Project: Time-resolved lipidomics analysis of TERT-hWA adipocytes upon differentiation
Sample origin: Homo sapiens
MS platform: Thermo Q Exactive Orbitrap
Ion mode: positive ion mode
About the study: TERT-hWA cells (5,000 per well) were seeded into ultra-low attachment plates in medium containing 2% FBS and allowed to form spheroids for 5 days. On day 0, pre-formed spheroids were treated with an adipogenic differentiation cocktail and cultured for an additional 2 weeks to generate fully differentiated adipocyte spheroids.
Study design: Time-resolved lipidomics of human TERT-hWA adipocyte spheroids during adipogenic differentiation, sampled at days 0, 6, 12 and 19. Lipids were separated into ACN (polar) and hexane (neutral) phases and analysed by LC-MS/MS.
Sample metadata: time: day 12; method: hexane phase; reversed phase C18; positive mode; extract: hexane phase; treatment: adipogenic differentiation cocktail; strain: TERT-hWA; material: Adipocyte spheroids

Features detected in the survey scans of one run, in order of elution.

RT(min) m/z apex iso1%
2.30 350.2904 7.1e4 -
2.30 672.4897 6.1e4 -
2.30 420.2600 3.5e4 -
2.30 574.4321 2.4e4 -
2.30 406.8362 2.0e4 -
2.30 256.1545 1.9e4 -
2.30 394.2591 1.8e4 -
2.34 278.8936 8.5e4 -
2.34 334.2953 4.3e4 -
2.34 284.8377 3.5e4 -
2.34 454.3743 2.1e4 -
2.34 434.8527 1.7e4 -
2.34 338.2175 1.5e4 -
2.38 452.3950 3.3e5 26
2.38 530.4056 1.3e5 36
2.38 323.2216 7.1e4 -
2.38 628.4638 6.8e4 -
2.38 429.3190 5.8e4 -
2.38 407.3368 4.0e4 -
2.38 507.3301 3.7e4 -
2.38 463.3433 3.7e4 -
2.38 441.3317 3.4e4 -
2.38 336.2383 1.9e4 -
2.38 348.1404 1.9e4 -
2.38 365.8158 1.8e4 -
2.38 322.8116 1.7e4 -
2.38 394.8109 1.6e4 -
2.43 584.4375 1.2e5 -
2.43 305.2688 6.1e4 -
2.43 378.2854 6.1e4 -
2.43 307.1906 5.2e4 -
2.43 463.3034 4.6e4 -
2.43 385.2926 3.8e4 -
2.43 316.9390 3.1e4 -
2.43 352.8245 3.0e4 -
2.43 410.3480 2.8e4 -
2.43 296.8629 2.7e4 -
2.43 338.8490 2.5e4 -
2.43 378.8384 2.0e4 -
2.47 363.3107 3.3e5 19
2.47 480.3538 8.4e4 29
2.47 293.2476 2.6e4 -
2.47 271.1539 2.4e4 -
2.47 366.3217 2.1e4 -
2.47 408.7811 2.1e4 -
2.47 513.3225 1.8e4 -
2.47 350.2175 1.8e4 -
2.47 460.7837 1.6e4 -
2.47 335.2215 1.5e4 -
2.52 368.2798 2.7e5 26
2.52 319.2845 2.6e5 17
2.52 340.2486 2.5e5 21
2.52 540.4115 1.7e5 31
2.52 397.2950 1.7e5 25
2.52 308.2221 1.4e5 -
2.52 419.2772 7.7e4 -
2.52 341.2665 4.6e4 -
2.52 291.2319 3.2e4 -
2.52 348.2746 3.1e4 -
2.52 318.1662 3.0e4 -
2.52 346.0098 2.4e4 -
2.52 348.8777 2.0e4 -
2.52 436.7975 1.7e4 -
2.52 301.2933 1.6e4 -
2.56 732.5476 7.5e4 40
2.56 375.2508 6.6e4 -
2.56 265.1804 5.5e4 -
2.56 311.2213 5.4e4 -
2.56 309.2044 4.4e4 -
2.56 362.8661 3.9e4 -
2.56 306.2641 3.5e4 -
2.56 378.9298 2.5e4 -
2.56 442.3364 2.5e4 -
2.61 496.3850 2.2e5 28
2.61 360.2299 2.0e5 -
2.61 444.3233 8.0e4 -
2.61 353.2684 4.3e4 -
2.61 289.2376 3.8e4 -
2.61 404.8392 3.0e4 -
2.61 560.4168 2.7e4 -
2.61 276.2617 2.6e4 -
2.61 746.5627 2.3e4 -
2.61 570.4231 2.2e4 -
2.61 521.3276 2.0e4 -
2.65 354.3006 2.4e5 25
2.65 326.2692 1.9e5 21
2.65 331.2244 1.3e5 -
2.65 688.5212 1.1e5 45
2.65 287.2219 1.1e5 -
2.65 346.8805 5.4e4 -
2.65 702.5371 4.2e4 -
2.65 352.2484 3.6e4 -
2.65 333.2838 3.0e4 -
2.65 285.2427 2.7e4 -
2.65 302.2693 2.2e4 -
2.65 287.2006 1.9e4 -
2.65 309.2837 1.8e4 -
2.65 454.3284 1.8e4 -
2.70 644.4952 1.8e5 39
2.70 486.3433 6.6e4 -
2.70 516.3904 4.8e4 -
2.70 526.3967 3.1e4 -
2.70 269.1749 2.4e4 -
2.70 462.1473 2.3e4 -
2.75 600.4689 2.4e5 36
2.75 452.3584 2.4e5 23
2.75 472.3641 5.7e4 -
2.75 299.2220 5.5e4 -
2.75 415.1867 4.6e4 -
2.79 442.3172 7.1e4 -
2.79 658.5111 7.1e4 -
2.79 283.1905 3.2e4 -
2.79 470.3501 2.8e4 -
2.83 556.4428 3.6e5 33
2.83 408.3325 2.7e5 24
2.83 436.3639 5.9e4 -
2.83 428.3378 5.5e4 -
2.83 565.3542 2.1e4 -
2.88 408.2304 2.4e5 -
2.88 412.3426 7.6e4 -
2.88 321.2427 7.5e4 -
2.88 615.4881 5.0e4 -
2.88 378.3006 2.4e4 -
2.88 364.8504 2.1e4 -
2.88 434.8528 1.8e4 -
2.88 274.2743 1.4e4 -
2.93 398.2907 7.7e4 -
2.93 648.4690 7.6e4 -
2.93 384.3112 5.9e4 -
2.93 426.3228 4.2e4 -
2.93 282.1915 1.8e4 -
2.93 416.8651 1.6e4 -
2.97 571.4617 7.4e4 -
2.97 510.4009 5.9e4 -
2.97 299.3505 2.5e4 -
2.97 318.2430 1.9e4 -
2.97 566.8144 1.7e4 -
2.97 390.7992 1.7e4 -
2.97 295.2630 1.5e4 -
2.97 293.2478 1.5e4 -
3.01 364.3060 3.2e5 18
3.01 604.4428 1.8e5 37
3.01 386.2907 9.5e4 -
3.01 392.3374 8.8e4 -
3.01 544.3854 5.6e4 -
3.01 416.3018 2.7e4 -
3.01 464.1314 2.5e4 -
3.01 360.2084 1.8e4 -
3.06 414.3221 3.5e5 25
3.06 508.1894 1.5e5 43
3.06 480.1580 9.8e4 39
3.06 323.2217 8.5e4 -
3.06 294.8783 2.8e4 -
3.06 366.2642 2.6e4 -
3.06 321.2060 2.0e4 -
3.06 301.2934 1.4e4 -
3.10 306.2431 8.7e4 -
3.10 500.3592 7.2e4 -
3.10 466.3748 7.0e4 -
3.10 303.2320 3.9e4 -
3.10 407.3365 2.7e4 -
3.10 368.2650 1.8e4 -
3.15 560.4166 2.9e5 32
3.15 363.3107 1.3e5 -
3.15 294.8660 7.6e4 -
3.15 463.1315 7.4e4 -
3.15 254.1965 2.1e4 -
3.15 326.3056 1.8e4 -
3.19 334.3318 2.7e5 23
3.19 320.2798 1.2e5 -
3.19 329.2453 1.2e5 -
3.19 348.3111 9.1e4 -
3.19 530.3693 6.4e4 -
3.19 289.2528 6.2e4 -
3.19 450.3220 5.6e4 32
3.19 336.2904 5.2e4 -
3.19 303.2533 4.5e4 -
3.19 273.2213 3.2e4 -
3.19 313.2138 3.2e4 -
3.19 540.4131 2.7e4 -
3.19 746.5629 2.3e4 -
3.19 401.4106 2.2e4 -
3.19 427.8473 1.7e4 -
3.19 285.2211 1.6e4 -
3.24 289.2740 1.8e5 -
3.24 422.3483 8.6e4 -
3.24 456.3327 8.1e4 -
3.24 313.2372 3.6e4 -
3.24 396.3115 2.1e4 -
3.24 342.3370 2.0e4 -
3.24 298.2378 2.0e4 -
3.28 516.3904 3.9e5 29
3.28 319.2846 2.6e5 16
3.28 404.3012 9.4e4 -
3.28 365.3460 8.8e4 -
3.28 376.2697 8.7e4 -
3.28 311.2561 7.7e4 -
3.28 259.2058 4.4e4 -
3.28 432.3690 3.5e4 -
3.28 341.2666 3.3e4 -
